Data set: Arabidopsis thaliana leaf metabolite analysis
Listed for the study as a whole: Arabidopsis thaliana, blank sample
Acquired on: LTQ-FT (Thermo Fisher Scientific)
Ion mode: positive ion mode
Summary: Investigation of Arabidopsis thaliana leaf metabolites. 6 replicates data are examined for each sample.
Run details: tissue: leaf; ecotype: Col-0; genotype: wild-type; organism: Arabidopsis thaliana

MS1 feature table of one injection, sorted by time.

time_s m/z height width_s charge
575 913.066 1.6e4 8 -
575 935.032 1.3e4 9 -
576 307.996 6.2e3 12 -
577 951.007 1.9e4 11 -
579 249.206 1.9e4 8 -
579 311.001 9.4e3 10 -
580 1124.627 5.8e3 6 -
582 249.207 1.0e4 9 -
583 668.030 8.8e3 6 -
588 236.184 1.6e4 6 -
589 249.206 2.0e4 20 -
590 810.887 5.0e3 9 -
592 378.028 6.2e3 9 -
593 424.106 1.7e4 15 -
593 230.990 9.5e3 6 -
594 309.004 1.0e4 22 -
595 407.031 1.4e4 20 -
595 599.057 1.4e4 11 -
595 210.060 1.3e4 17 -
595 376.042 1.1e4 30 -
595 429.025 8.4e3 6 -
595 236.185 4.7e3 6 -
596 380.032 2.2e4 32 -
596 423.008 1.5e4 21 -
597 230.990 1.5e4 7 -
597 438.986 8.5e3 12 -
598 236.184 1.7e4 14 -
598 425.105 1.4e4 17 -
599 540.612 2.5e4 18 -
599 215.016 2.3e4 15 -
600 308.022 2.8e4 7 2
600 609.264 8.3e3 16 -
601 308.002 3.2e4 5 -
601 210.061 3.1e4 10 -
601 407.043 1.8e4 9 -
602 404.035 3.1e4 10 -
605 311.995 1.9e4 21 -
605 424.093 8.7e3 7 -
607 540.946 1.8e4 13 -
608 249.206 1.7e4 12 -
609 307.995 5.7e3 22 -
610 332.134 2.1e4 7 -
618 236.184 1.8e4 9 -
618 1140.653 1.3e4 19 -
618 552.050 8.5e3 22 -
618 1124.625 7.7e3 9 -
621 249.207 1.5e4 10 -
621 611.287 5.3e3 7 -
624 1139.651 1.8e4 18 -
624 609.264 5.8e3 6 -
625 1126.689 1.0e4 14 -
626 366.097 1.2e4 7 -
627 438.980 9.4e3 6 -
627 1123.623 6.9e3 29 -
628 308.002 3.5e4 6 -
629 309.993 6.5e3 20 -
630 271.188 7.0e3 17 -
632 610.293 6.7e3 7 -
635 311.995 2.0e4 99 -
636 377.041 1.3e4 11 -
638 249.206 1.9e4 16 -
638 215.016 1.1e4 14 -
640 407.043 1.1e4 10 -
640 810.386 8.4e3 40 -
641 407.030 1.4e4 11 -
641 236.184 1.7e4 25 -
641 210.061 1.7e4 6 -
642 437.973 2.8e4 20 -
642 424.106 1.3e4 12 -
642 309.004 9.0e3 11 -
644 404.034 2.1e4 8 -
644 215.016 1.5e4 10 -
644 540.612 1.2e4 23 -
645 409.019 3.7e4 17 -
645 308.021 2.8e4 12 -
645 599.058 7.6e3 5 -
646 423.008 1.9e4 21 -
646 210.061 1.5e4 6 -
646 376.042 1.1e4 8 -
646 230.990 8.4e3 11 -
647 609.264 8.1e3 42 -
652 552.051 1.5e4 6 -
653 611.287 9.7e3 19 -
654 309.004 1.0e4 29 -
657 811.919 1.2e4 72 -
662 1126.687 9.2e3 23 -
662 271.188 7.7e3 19 -
665 1124.627 6.8e3 19 -
667 311.001 1.0e4 19 -
668 249.206 1.6e4 21 -
670 249.207 8.5e3 6 -
672 810.887 5.3e3 11 -
673 1120.727 1.0e4 28 -
675 378.028 4.6e3 7 -
677 249.206 1.6e4 6 -
678 613.168 9.8e3 8 -
679 376.042 9.3e3 17 -
680 609.264 6.8e3 19 -
684 611.287 6.4e3 18 -
684 364.117 5.2e3 8 -
685 1126.687 1.1e4 19 -
689 236.184 1.5e4 17 -
690 311.001 6.6e3 6 -
697 378.036 3.3e4 4 -
697 310.000 1.2e4 19 -
697 1124.626 6.9e3 45 -
697 810.387 6.7e3 10 2
698 271.188 1.0e4 26 -
701 424.106 3.2e4 7 -
701 249.207 1.3e4 3 -
702 378.028 5.7e3 20 -
704 249.206 1.7e4 15 -
706 307.996 7.6e3 10 -
709 309.004 8.1e3 30 -
711 380.034 1.2e4 5 -
712 810.888 5.4e3 8 -
715 953.424 1.0e4 7 -
715 249.206 1.4e4 10 -
715 1146.754 9.0e3 15 1
721 249.206 1.8e4 6 -
722 236.184 1.8e4 6 -
725 378.027 7.4e3 6 -
727 236.184 2.6e4 10 -
727 810.386 6.4e3 22 -
728 379.038 1.6e4 12 -
728 378.039 1.1e4 14 -
729 1125.633 5.3e3 12 -
730 1139.651 3.7e4 106 1
730 540.612 2.0e4 13 -
730 609.264 7.7e3 32 -
732 307.996 5.7e3 21 -
733 268.104 2.7e4 5 -
733 311.995 2.3e4 24 -
733 378.028 6.9e3 9 -
735 249.206 1.8e4 15 -
735 609.291 1.2e4 8 -
735 271.188 8.4e3 13 -
740 311.996 1.6e4 11 -
741 1141.655 9.0e3 7 -
741 611.287 8.8e3 8 -
742 1101.641 5.5e3 8 -
745 372.114 1.7e4 7 -
747 380.032 3.0e4 44 -
748 540.946 1.8e4 15 -
748 307.996 7.5e3 12 -
749 236.184 2.9e4 13 -
750 249.206 2.1e4 14 -
750 953.435 1.4e4 16 -
750 376.041 1.4e4 27 -
752 236.184 2.1e4 4 -
754 380.300 1.4e4 6 -
754 611.287 6.7e3 19 -
758 236.184 2.0e4 7 -
758 1101.642 5.8e3 17 -
760 249.206 1.4e4 13 -
760 1146.753 7.5e3 25 -
762 235.170 3.4e3 10 -
769 311.995 2.0e4 22 -
769 609.290 1.1e4 10 -
772 249.206 1.6e4 24 -
773 311.996 8.8e3 5 -
775 235.182 2.1e4 7 -
776 249.207 1.7e4 7 -
779 310.000 1.1e4 9 -
779 611.287 8.1e3 10 -
780 309.004 8.0e3 12 -
780 376.031 5.7e3 15 -
781 271.188 9.1e3 40 -
781 1101.645 4.7e3 4 -
782 235.182 1.8e4 6 -
784 236.184 1.8e4 9 -
786 811.919 1.6e4 10 -
791 376.032 6.2e3 8 -
792 249.206 1.7e4 15 -
792 1147.756 9.6e3 15 -
796 810.888 7.1e3 11 -
798 1101.642 4.9e3 9 -
802 310.000 1.4e4 8 -
804 249.206 1.7e4 6 -
804 342.141 1.3e4 6 -
808 810.386 6.9e3 34 -
810 1146.753 1.5e4 19 -
810 1120.727 1.1e4 18 -
813 1147.757 1.1e4 28 -
813 376.042 1.0e4 18 -
814 378.039 9.0e3 8 -
815 349.993 1.8e4 13 -
815 540.947 1.2e4 10 -
817 309.993 5.1e3 4 -
818 483.066 3.7e4 13 -
818 335.029 2.1e4 17 -
818 351.001 1.1e4 7 -
819 321.040 2.3e4 13 -
819 311.001 9.9e3 28 -
819 611.287 8.8e3 8 -
820 282.155 1.2e4 6 -
821 534.088 1.4e4 5 -
822 314.091 8.3e3 5 -
822 1102.648 5.5e3 8 -
823 236.184 2.0e4 29 -
